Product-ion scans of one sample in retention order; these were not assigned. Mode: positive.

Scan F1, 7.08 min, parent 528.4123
269.2090,100%
511.3871,84%
528.4161,84%
195.0021,54%
405.2974,45%
337.2758,38%
89.0583,35%
512.4061,28%
229.0752,28%
123.0400,27%
177.1134,23%
133.0834,20%
285.0447,20%
259.0926,20%

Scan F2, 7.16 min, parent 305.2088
305.2097,100%
281.0751,17%
185.0544,10%
259.0905,8%
243.1023,8%
282.0738,7%
106.0888,7%
154.0763,7%
233.0347,7%
267.0715,6%
282.1157,6%
149.0954,6%
301.0742,6%
303.0578,6%

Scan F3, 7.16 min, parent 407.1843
407.1837,100%
229.0836,10%
405.1318,8%
405.2730,8%
121.0647,6%
297.0873,5%
177.0431,5%
375.0639,5%
269.1236,4%
128.1086,4%
152.0988,4%
234.9760,4%
109.0661,4%
303.1393,4%

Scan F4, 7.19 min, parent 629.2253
629.2253,100%
569.2005,53%
570.2009,39%
541.2068,29%
439.1393,23%
305.2080,20%
441.1901,19%
467.1779,18%
481.1473,16%
453.1762,14%
543.2097,13%
468.1758,12%
440.1366,12%
542.2119,12%

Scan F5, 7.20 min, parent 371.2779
371.2777,100%
369.1591,9%
259.1009,6%
312.3275,6%
346.0886,6%
357.1498,6%
256.0798,5%
327.0865,5%
286.0803,5%
316.0557,5%
339.1384,5%
88.1125,4%
133.0990,4%
157.0999,4%

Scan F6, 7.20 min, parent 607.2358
349.1431,100%
350.1482,26%
346.2428,14%
345.2415,9%
243.1764,8%
281.0742,7%
605.3469,5%
299.0866,5%
604.2636,5%
376.1150,4%
163.1477,4%
362.1832,4%
386.1139,4%
492.1456,4%

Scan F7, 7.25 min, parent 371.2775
371.2758,100%
312.0807,12%
286.0689,10%
242.0452,4%
240.0598,4%
256.0652,4%
311.1794,4%
287.0807,3%
346.0357,3%
273.2214,3%
121.1027,3%
284.0610,3%
310.1092,3%
310.0690,3%

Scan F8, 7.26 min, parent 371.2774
371.2767,100%
286.0706,8%
312.0880,4%
83.0533,4%
355.1455,4%
271.0641,4%
362.1729,3%
369.1967,3%
258.0850,3%
228.0430,3%
335.0580,3%
349.0539,3%
308.0939,2%
369.2510,2%

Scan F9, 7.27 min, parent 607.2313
349.1416,100%
281.0768,15%
350.1454,13%
351.1469,11%
345.2411,9%
283.2196,8%
346.2396,8%
539.3162,6%
386.1086,6%
257.0626,6%
272.0649,5%
565.2375,5%
491.1375,4%
279.1201,4%

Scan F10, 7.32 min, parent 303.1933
303.1974,100%
301.1813,33%
281.0746,23%
290.0831,10%
241.1531,8%
135.0790,8%
168.0578,7%
281.1285,6%
163.0744,6%
201.1244,6%
271.0166,5%
233.1567,5%
200.0439,4%
263.0644,4%

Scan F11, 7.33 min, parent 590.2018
590.2013,100%
324.1229,31%
325.1276,15%
349.1425,11%
310.1086,7%
338.1033,7%
235.0615,6%
294.0780,6%
345.2368,5%
266.0651,5%
243.1786,5%
331.2216,4%
283.0766,4%
477.6582,4%

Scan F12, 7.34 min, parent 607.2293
349.1417,100%
350.1448,20%
281.0761,13%
345.2388,11%
243.1771,6%
346.2473,6%
244.1790,5%
491.1457,5%
386.1090,5%
605.2834,4%
283.2328,4%
125.0593,4%
299.0885,3%
81.0680,3%

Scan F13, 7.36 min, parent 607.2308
349.1400,100%
350.1443,29%
345.2369,14%
259.1052,8%
281.0731,5%
349.0930,5%
244.1789,4%
377.1177,4%
229.0726,4%
176.0519,4%
323.0633,4%
463.1189,4%
243.1697,3%
346.2461,3%

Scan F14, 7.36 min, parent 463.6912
130.0490,100%
463.6907,57%
84.0429,42%
76.0414,39%
433.6800,39%
460.2230,37%
459.2153,34%
225.0457,33%
155.0875,33%
313.2794,33%
343.7712,33%
245.1152,30%
387.7868,30%
419.2238,30%

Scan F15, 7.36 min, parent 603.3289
349.1412,100%
345.2396,62%
125.0581,31%
243.1758,31%
81.0279,27%
281.0786,26%
346.2405,19%
350.1455,17%
123.1161,14%
361.2355,12%
163.1144,12%
285.1865,11%
263.0623,10%
386.1048,10%

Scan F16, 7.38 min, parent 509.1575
281.0797,100%
251.0702,37%
195.0051,18%
282.0800,18%
507.2698,15%
252.0674,11%
299.0901,10%
506.8552,9%
371.1120,8%
507.3716,7%
506.4514,6%
283.2259,5%
223.0628,5%
269.0760,5%

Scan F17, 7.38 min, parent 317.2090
317.2119,100%
259.0911,24%
269.1334,13%
299.2538,12%
107.0876,12%
242.1501,11%
163.0717,11%
177.1260,11%
209.1104,11%
270.1201,11%
171.0695,10%
269.9958,10%
311.0739,10%
281.0723,10%

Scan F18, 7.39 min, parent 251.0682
251.0693,100%
158.9908,11%
127.1121,11%
105.0313,9%
140.9868,9%
236.0852,9%
163.1467,8%
229.0882,8%
137.0949,8%
141.0905,8%
150.9314,8%
242.7259,7%
173.1347,7%
232.0950,7%

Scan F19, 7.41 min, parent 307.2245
307.2249,100%
221.1353,12%
291.2327,12%
305.2477,12%
95.0832,11%
129.0708,10%
266.0734,10%
305.0949,10%
80.9471,10%
273.0741,10%
113.1340,10%
233.0874,10%
165.1246,8%
85.1001,7%

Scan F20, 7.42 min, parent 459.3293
459.3305,100%
229.0852,64%
456.7746,17%
457.2800,15%
457.3518,11%
230.0872,7%
175.0436,7%
419.0783,6%
457.2083,5%
456.2719,5%
254.1134,5%
331.2138,4%
213.0631,4%
187.0358,4%

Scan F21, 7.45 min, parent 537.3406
537.3397,100%
281.0804,21%
299.0914,4%
199.0957,3%
177.1145,2%
535.2786,2%
282.0801,1%
234.1672,1%
254.1475,1%
123.0362,1%
424.1853,1%
466.2524,1%
155.0674,1%
229.0890,1%

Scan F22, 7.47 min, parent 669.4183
669.4193,100%
345.2429,19%
349.1416,18%
667.3062,5%
346.2364,5%
331.1809,4%
163.1509,4%
426.1396,4%
243.1728,4%
139.1535,3%
621.2570,3%
666.4301,3%
127.0349,3%
322.2232,3%

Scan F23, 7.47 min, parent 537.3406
537.3398,100%
281.0792,94%
282.0811,14%
299.0937,10%
259.0949,5%
229.0916,5%
534.3597,5%
535.3356,4%
233.1337,4%
127.0384,4%
217.9390,4%
430.2154,3%
307.2068,3%
152.0120,3%

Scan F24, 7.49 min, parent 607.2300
349.1427,100%
350.1452,14%
605.3073,12%
259.0982,11%
229.0880,7%
379.2791,7%
282.0824,6%
310.1057,6%
272.0733,6%
346.2384,6%
499.2113,5%
288.0898,5%
286.0775,5%
605.3903,5%

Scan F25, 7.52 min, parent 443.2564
183.0419,100%
155.0090,85%
261.2238,29%
403.1868,28%
156.0138,27%
109.0995,26%
441.1195,24%
441.3521,23%
339.2014,16%
321.0175,16%
285.0564,16%
306.1009,14%
203.1855,14%
427.2232,14%

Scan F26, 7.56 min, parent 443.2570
183.0403,100%
155.0119,67%
379.2033,30%
147.1164,27%
231.1877,22%
440.2729,21%
332.1555,20%
222.9734,20%
406.0945,19%
367.1582,19%
251.0549,18%
429.3411,18%
229.0370,18%
98.9825,17%

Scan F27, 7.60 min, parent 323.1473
323.1450,100%
281.0786,70%
282.0821,22%
299.0909,13%
185.0602,10%
297.1128,10%
321.1493,9%
259.0929,8%
285.1143,8%
213.0548,7%
183.0847,6%
211.0734,6%
271.0893,6%
304.0609,5%

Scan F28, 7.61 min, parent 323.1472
323.1462,100%
281.0791,61%
282.0770,12%
239.0683,11%
285.1080,10%
241.0485,9%
290.0807,9%
299.0876,8%
243.0638,7%
253.0818,6%
207.1323,6%
294.0767,6%
259.0989,5%
231.1491,5%

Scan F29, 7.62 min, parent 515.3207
515.3208,100%
259.0943,20%
217.0482,7%
143.0846,6%
377.0974,6%
363.1965,4%
235.0678,4%
513.3214,4%
175.1370,3%
457.3247,3%
140.0478,3%
198.0654,3%
300.0966,3%
307.0653,3%

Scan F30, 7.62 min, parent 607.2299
349.1415,100%
345.2495,24%
350.1461,17%
605.4108,15%
346.2459,12%
243.1730,10%
386.1144,9%
156.0371,8%
351.1515,8%
263.0671,7%
351.0795,7%
116.0763,7%
176.0400,6%
307.1532,6%

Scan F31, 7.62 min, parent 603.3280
345.2381,100%
349.1413,85%
243.1735,31%
81.0309,25%
346.2462,19%
386.1109,15%
229.0859,13%
343.2240,10%
281.0752,10%
491.6576,10%
125.0562,9%
491.1404,9%
600.4153,9%
601.4185,9%

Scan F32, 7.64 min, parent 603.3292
349.1420,100%
345.2381,78%
243.1720,37%
125.0553,33%
600.4071,22%
386.1036,18%
118.9189,17%
491.1512,16%
328.1302,16%
213.0551,16%
81.0308,14%
163.1459,13%
303.0547,12%
431.1861,12%

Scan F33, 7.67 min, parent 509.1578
281.0784,100%
251.0699,45%
299.0927,16%
282.0829,15%
507.3037,7%
252.0724,6%
269.0683,6%
272.0666,5%
339.2838,5%
261.1893,4%
229.0873,4%
507.2661,4%
507.3676,4%
293.0590,3%

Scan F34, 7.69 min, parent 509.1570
281.0791,100%
251.0680,25%
282.0867,18%
339.2957,18%
252.0746,12%
283.0825,7%
299.0858,7%
507.2937,6%
269.0768,6%
300.0941,5%
435.1800,5%
157.1021,5%
136.0852,4%
439.6755,4%

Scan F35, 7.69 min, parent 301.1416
175.0382,100%
301.1457,55%
241.1433,53%
231.1030,49%
290.0844,28%
176.0413,26%
181.1219,20%
159.1192,19%
121.0726,18%
201.1646,17%
135.0818,15%
104.0434,14%
269.1489,14%
107.0845,13%

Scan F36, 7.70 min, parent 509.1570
281.0786,100%
251.0686,56%
299.0933,14%
282.0807,10%
231.0662,8%
506.3253,8%
339.2855,7%
269.0766,6%
252.0692,5%
253.0746,5%
507.3133,5%
283.0800,4%
272.0698,4%
111.1146,4%

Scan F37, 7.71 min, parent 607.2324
349.1432,100%
605.4276,30%
350.1483,28%
386.1065,13%
346.2471,11%
281.0753,10%
81.0292,7%
229.0892,7%
475.2137,6%
243.1758,5%
345.2404,5%
371.1086,5%
605.3823,5%
468.1963,4%

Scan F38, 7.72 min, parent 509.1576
281.0784,100%
251.0682,24%
282.0831,19%
339.2908,8%
299.0946,7%
507.3434,6%
303.0599,4%
386.1098,4%
269.0839,4%
252.0717,3%
205.0587,3%
507.1825,3%
177.0469,3%
117.0927,3%

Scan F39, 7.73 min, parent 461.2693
459.3293,100%
335.2549,40%
183.0421,37%
155.0111,20%
201.0570,13%
459.2817,12%
98.9848,12%
127.0159,10%
443.2682,6%
317.2470,6%
336.2648,6%
95.0836,6%
261.2187,5%
145.0994,5%

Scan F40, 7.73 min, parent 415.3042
415.3034,100%
355.1715,9%
123.0824,6%
183.1268,6%
166.0952,6%
370.6927,5%
180.1470,5%
302.9762,5%
139.0366,5%
221.1143,5%
196.0186,4%
361.3118,4%
373.1755,4%
114.0668,4%

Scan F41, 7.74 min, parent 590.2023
590.2028,100%
268.0611,8%
308.0929,8%
310.0695,7%
324.1273,7%
310.1075,5%
544.1634,5%
282.0734,4%
338.1085,4%
560.1621,4%
280.0592,4%
294.0797,4%
306.1128,4%
265.0751,3%

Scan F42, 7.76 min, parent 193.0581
161.0406,100%
170.0420,87%
135.0443,57%
151.0633,37%
134.0190,32%
152.9510,30%
179.0466,29%
144.0110,27%
152.0329,24%
171.0444,24%
172.0250,24%
143.0269,23%
180.0945,22%
177.0283,21%

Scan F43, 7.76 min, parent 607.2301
349.1413,100%
605.4187,20%
346.2427,16%
281.0817,16%
350.1448,14%
386.1115,13%
345.2389,11%
351.1497,7%
81.0299,7%
244.1737,7%
282.0932,6%
350.8458,5%
407.2103,5%
192.1182,5%

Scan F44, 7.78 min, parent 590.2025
590.2048,100%
349.1433,32%
371.1031,12%
324.1137,10%
310.1198,10%
323.1121,10%
338.1075,9%
345.2434,9%
325.0935,8%
280.0938,7%
363.2013,7%
273.1082,7%
304.0593,7%
478.7458,7%

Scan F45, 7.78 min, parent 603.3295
349.1438,100%
600.4004,23%
345.2415,19%
243.1759,17%
386.1037,12%
101.0587,8%
601.4210,8%
601.3972,6%
257.0664,6%
377.1070,6%
157.1002,6%
365.0630,6%
279.9683,5%
346.2431,5%

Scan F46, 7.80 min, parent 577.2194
349.1422,100%
350.1357,22%
243.1727,10%
345.2422,10%
351.1475,9%
321.1466,7%
244.1791,6%
346.2456,6%
251.0747,5%
319.2223,5%
575.3667,5%
133.0946,5%
349.0583,5%
251.0575,4%

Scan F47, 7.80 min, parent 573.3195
349.1424,100%
345.2382,72%
243.1725,53%
125.0564,23%
346.2383,11%
203.1790,10%
81.0298,9%
327.2861,8%
244.1747,8%
535.3439,7%
81.0687,7%
502.0806,7%
131.0870,6%
528.9926,6%

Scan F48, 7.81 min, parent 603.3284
345.2419,100%
349.1399,76%
346.2415,31%
243.1734,28%
125.0573,27%
601.4368,20%
81.0321,19%
600.4126,17%
350.1441,12%
386.1114,11%
189.1283,10%
213.0500,8%
200.0790,8%
272.0677,8%

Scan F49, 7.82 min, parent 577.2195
349.1433,100%
350.1464,29%
575.3790,24%
346.2466,16%
345.2435,15%
243.1731,6%
81.0290,5%
319.2208,5%
321.1534,5%
244.1804,5%
310.0963,5%
251.0764,4%
320.2280,4%
351.1422,4%

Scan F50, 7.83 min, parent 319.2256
319.2289,100%
281.0828,86%
259.0967,42%
176.0431,17%
296.0685,15%
277.1088,13%
214.1166,12%
289.0770,12%
252.0752,12%
149.0146,11%
175.0748,11%
218.9797,11%
164.0879,11%
270.1442,11%

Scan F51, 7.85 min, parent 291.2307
251.0679,100%
291.2293,47%
269.0775,21%
275.0749,6%
257.0578,5%
281.0786,5%
254.9751,5%
258.0580,5%
197.1074,4%
260.1690,4%
233.1122,4%
248.0322,4%
266.0690,4%
252.0727,4%

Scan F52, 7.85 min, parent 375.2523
375.2539,100%
355.2922,9%
369.0414,8%
266.0751,7%
249.1366,6%
113.0600,6%
153.0161,5%
312.3138,5%
356.3528,5%
149.1377,5%
347.2081,4%
373.3519,4%
121.0999,4%
329.9828,4%

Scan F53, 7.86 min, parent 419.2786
419.2774,100%
389.0803,10%
243.0662,7%
390.0837,7%
417.2638,7%
386.1066,7%
279.1440,5%
179.0872,5%
133.1004,5%
401.1174,4%
281.0718,4%
353.2015,4%
171.0655,4%
171.1218,4%

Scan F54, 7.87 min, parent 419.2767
419.2781,100%
389.0818,7%
107.0864,6%
317.1663,5%
417.2557,5%
417.3326,5%
390.0883,5%
99.0462,4%
404.1021,4%
361.0874,4%
333.1635,3%
295.1875,3%
372.3657,3%
144.0442,3%

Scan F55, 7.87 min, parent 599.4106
599.4150,100%
596.3719,41%
345.2423,37%
221.1610,22%
135.0749,16%
243.1751,15%
187.1100,14%
541.3416,14%
183.1152,12%
81.0311,10%
158.9940,10%
207.1178,10%
207.1375,9%
391.2600,9%

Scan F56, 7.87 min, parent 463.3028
463.3004,100%
191.1115,14%
151.0783,9%
461.2820,7%
429.3335,6%
411.3280,6%
405.1766,5%
230.0889,5%
183.0433,5%
205.1193,5%
152.0788,4%
301.0743,4%
432.2507,4%
209.1436,4%

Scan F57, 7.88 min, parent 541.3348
541.3350,100%
281.0793,55%
282.0825,14%
299.0883,7%
272.0548,5%
539.2778,3%
349.0628,3%
507.5011,3%
539.2243,3%
283.0876,2%
498.4836,2%
116.0821,2%
386.1022,2%
539.3682,2%

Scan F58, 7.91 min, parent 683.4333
683.4331,100%
359.3137,11%
341.3080,7%
361.2363,6%
163.0592,4%
611.3543,4%
681.4335,4%
215.1042,4%
314.0874,4%
331.1673,4%
124.1213,4%
342.3064,4%
169.0853,4%
359.2147,4%

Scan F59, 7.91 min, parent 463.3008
463.3027,100%
461.2845,8%
461.3398,4%
460.7699,3%
434.2556,3%
102.0674,3%
460.0374,3%
231.0535,2%
453.1590,2%
146.0957,2%
254.1435,2%
357.0379,2%
454.1716,2%
314.1246,2%

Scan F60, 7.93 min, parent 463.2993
463.3033,100%
461.2823,5%
89.0593,4%
461.3376,4%
149.1313,4%
460.2642,3%
335.2564,3%
95.0857,3%
171.0611,3%
169.0865,3%
406.7673,2%
335.1901,2%
299.0212,2%
340.1400,2%

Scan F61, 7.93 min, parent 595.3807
595.3834,100%
349.1401,7%
593.3721,3%
562.3730,3%
232.0871,3%
322.1082,3%
259.0936,3%
592.3995,3%
223.0663,3%
593.2992,3%
158.9296,2%
271.1237,2%
298.1422,2%
523.2867,2%

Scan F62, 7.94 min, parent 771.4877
771.4861,100%
685.3793,11%
199.0936,3%
686.3749,3%
183.0965,2%
271.1606,2%
419.2270,2%
214.1183,2%
156.0756,2%
243.1205,2%
287.1461,1%
315.1801,1%
508.2762,1%
139.0724,1%

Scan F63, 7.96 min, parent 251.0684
251.0717,100%
98.9759,22%
121.0127,20%
169.1575,16%
136.0610,16%
149.0101,15%
160.0788,14%
193.0884,14%
95.0874,13%
123.0413,13%
211.2059,13%
80.9477,13%
145.1046,12%
149.1305,12%

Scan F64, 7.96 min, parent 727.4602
727.4608,100%
641.3501,6%
642.3538,3%
287.1461,2%
655.3760,2%
463.2605,1%
303.1434,1%
200.1035,1%
199.0929,1%
215.0882,1%
479.2514,1%
375.1997,1%
334.1100,1%
437.1682,1%

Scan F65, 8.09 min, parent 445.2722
183.0431,100%
155.0113,44%
263.2371,14%
443.3414,13%
428.3104,6%
98.9837,6%
123.1141,5%
427.3020,5%
429.4107,4%
229.0840,4%
133.1054,4%
259.0977,4%
330.2618,4%
376.2572,4%

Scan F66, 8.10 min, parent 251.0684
136.9305,100%
200.9831,72%
251.0688,72%
182.9744,68%
118.9194,66%
164.9613,52%
154.9436,44%
218.9909,39%
81.0690,24%
95.0817,17%
204.0609,16%
199.0508,16%
107.0872,14%
201.0871,14%

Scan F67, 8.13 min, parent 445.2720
183.0424,100%
155.0096,57%
443.3342,55%
184.0488,19%
98.9855,12%
245.2305,11%
340.3683,11%
191.1068,9%
427.3060,7%
133.0978,7%
161.1351,7%
316.1815,7%
404.0810,7%
403.1775,7%

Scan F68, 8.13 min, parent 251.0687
251.0708,100%
136.9337,70%
200.9833,34%
118.9218,32%
164.9632,30%
182.9722,22%
228.9751,21%
138.9353,19%
197.0548,18%
154.9463,16%
172.9512,13%
163.9531,12%
192.9551,12%
83.0849,11%

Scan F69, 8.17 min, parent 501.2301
501.2312,100%
498.8638,78%
182.9754,39%
473.1982,32%
337.2073,28%
164.9638,25%
499.3588,24%
499.3329,22%
218.9936,17%
136.9333,16%
235.1360,16%
200.9857,14%
97.0661,12%
238.9990,11%

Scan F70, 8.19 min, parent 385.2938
385.2938,100%
371.2602,11%
383.2816,8%
345.2416,4%
229.0912,4%
291.2719,4%
201.0916,3%
217.9826,3%
223.0911,3%
301.0356,3%
81.0712,3%
123.0409,3%
95.0865,3%
230.0906,3%

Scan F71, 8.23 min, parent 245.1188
245.1176,100%
189.0550,71%
131.0490,16%
190.0643,14%
187.0420,12%
232.1180,10%
201.1268,7%
219.0749,7%
159.0449,7%
185.0727,6%
215.0653,6%
222.1539,6%
188.0791,6%
202.0587,5%

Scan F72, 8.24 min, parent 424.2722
424.2722,100%
133.0881,5%
166.0906,4%
421.7607,3%
89.0571,3%
175.1449,2%
221.1411,2%
422.2618,2%
177.1134,2%
85.0987,2%
353.2054,2%
107.0840,2%
150.0915,2%
329.6911,2%

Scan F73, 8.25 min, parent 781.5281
781.5285,100%
777.5847,1%
778.5779,1%
89.0589,1%

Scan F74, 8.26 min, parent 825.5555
825.5531,100%
821.5989,2%
822.6033,1%
804.5761,1%
87.0462,1%
501.2307,1%
85.1042,1%
823.6157,1%
265.1751,1%
183.1004,1%
292.9881,1%

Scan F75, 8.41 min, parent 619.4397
619.4386,100%
188.1026,4%
297.2453,4%
363.2871,3%
392.0529,3%
229.0930,3%
540.0004,3%
440.0862,3%
471.1758,3%
334.2314,3%
81.0704,3%
617.4210,3%
320.0914,3%
359.2107,3%

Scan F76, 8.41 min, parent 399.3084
399.3094,100%
397.3106,33%
229.0872,8%
121.1004,5%
269.1436,4%
365.3101,4%
123.1159,4%
257.0453,4%
335.1202,4%
397.1840,4%
386.1085,4%
286.0166,3%
313.0421,3%
134.1044,3%

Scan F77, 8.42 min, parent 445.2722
443.3322,100%
183.0422,10%
151.0752,3%
122.1046,3%
163.1464,3%
427.3110,3%
159.0335,3%
161.1286,3%
134.0954,2%
260.0975,2%
293.1772,2%
403.1866,2%
191.1056,2%
259.1077,2%

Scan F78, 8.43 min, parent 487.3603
487.3611,100%
485.2636,43%
259.0981,27%
296.3337,7%
148.9986,6%
229.0859,5%
485.3331,5%
377.2755,5%
95.0853,4%
260.1008,4%
229.0458,4%
377.1025,3%
187.0328,3%
98.9822,3%

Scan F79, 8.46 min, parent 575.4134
575.4138,100%
349.1425,25%
345.2431,8%
346.2428,7%
350.1429,4%
81.0322,4%
346.2081,4%
243.1778,4%
371.1600,3%
321.2432,3%
387.1094,3%
115.0608,2%
285.0432,2%
571.1676,2%

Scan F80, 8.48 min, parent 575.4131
575.4136,100%
349.1418,12%
345.2349,8%
243.1733,6%
573.3713,3%
259.1036,2%
321.1431,2%
81.0292,2%
137.1320,2%
82.0742,2%
346.2547,2%
350.1493,2%
573.4146,2%
540.9975,2%

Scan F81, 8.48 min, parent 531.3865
531.3879,100%
141.0231,3%
528.2954,3%
296.3331,2%
329.2199,2%
505.3261,2%
259.0964,2%
441.3178,2%
296.0443,2%
301.1594,2%
326.0890,2%
147.1005,2%
529.2323,2%
390.1354,2%

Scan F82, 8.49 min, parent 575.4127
575.4130,100%
349.1419,24%
345.2438,18%
243.1762,6%
346.2458,5%
81.0292,5%
125.0564,3%
183.1010,2%
229.0876,2%
350.1468,2%
433.1215,2%
573.2874,2%
350.1345,2%
251.0645,2%

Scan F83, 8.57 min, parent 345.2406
345.2426,100%
243.1669,17%
81.0693,9%
229.0874,8%
282.0847,7%
99.0703,6%
123.1173,6%
107.0850,6%
121.0694,6%
147.1231,6%
232.0703,6%
179.0752,5%
280.1198,5%
213.0334,5%

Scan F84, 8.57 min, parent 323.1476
281.0798,100%
323.1484,98%
241.0462,18%
282.0777,15%
299.0861,13%
272.0726,11%
321.1397,10%
187.0356,8%
109.1037,8%
247.0938,7%
239.0723,7%
255.0703,7%
298.3274,7%
238.1495,7%

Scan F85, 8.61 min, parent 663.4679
663.4639,100%
403.1909,15%
661.4274,6%
251.0699,5%
349.1360,5%
659.4754,5%
338.1064,5%
165.0262,4%
549.1678,4%
345.2366,4%
363.2000,4%
526.9402,4%
550.3626,4%
377.0989,3%

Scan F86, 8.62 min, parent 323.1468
323.1479,100%
281.0801,94%
297.1093,26%
213.0573,26%
282.0818,20%
239.0725,20%
321.1367,18%
241.0521,18%
259.0970,17%
272.0706,15%
255.0628,14%
241.0852,12%
211.0761,10%
248.0515,9%

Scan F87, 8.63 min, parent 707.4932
707.4955,100%
481.3691,11%
350.1468,7%
349.1451,5%
705.3966,4%
482.3695,4%
377.2674,3%
251.0609,3%
481.4215,3%
474.7513,3%
375.7693,3%
302.0665,3%
185.0114,2%
394.0324,2%

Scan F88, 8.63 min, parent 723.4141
723.4126,100%
222.2222,54%
120.0818,22%
223.2248,17%
721.4699,15%
395.2654,11%
493.3417,10%
570.2532,10%
282.1111,9%
152.1463,9%
495.3538,8%
81.0713,6%
86.0964,6%
121.0655,6%

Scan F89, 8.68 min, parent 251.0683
251.0708,100%
189.0459,15%
121.0611,12%
195.0630,12%
139.9867,12%
192.0720,12%
111.1143,11%
120.0421,11%
151.0434,11%
193.1198,10%
193.0828,9%
145.0150,9%
135.1167,8%
245.1227,8%

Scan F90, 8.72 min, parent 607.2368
349.1419,100%
350.1449,26%
244.1749,12%
446.2041,11%
605.3672,11%
579.2625,11%
311.2545,10%
243.1744,9%
386.1022,9%
81.0315,8%
245.1898,8%
377.0981,8%
605.4288,8%
605.7274,8%

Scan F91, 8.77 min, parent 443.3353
443.3350,100%
441.2649,48%
377.2705,10%
287.2248,5%
124.0492,5%
441.2007,5%
273.0768,4%
223.0936,4%
425.3262,3%
314.2830,3%
90.9791,2%
441.3385,2%
251.2024,2%
137.0557,2%

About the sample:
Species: Citrus sinensis
MS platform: maXis 4G
Preparation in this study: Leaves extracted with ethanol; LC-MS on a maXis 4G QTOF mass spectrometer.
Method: maXis 4G LC-MS
Extract: ethanol
Material: leaf
Data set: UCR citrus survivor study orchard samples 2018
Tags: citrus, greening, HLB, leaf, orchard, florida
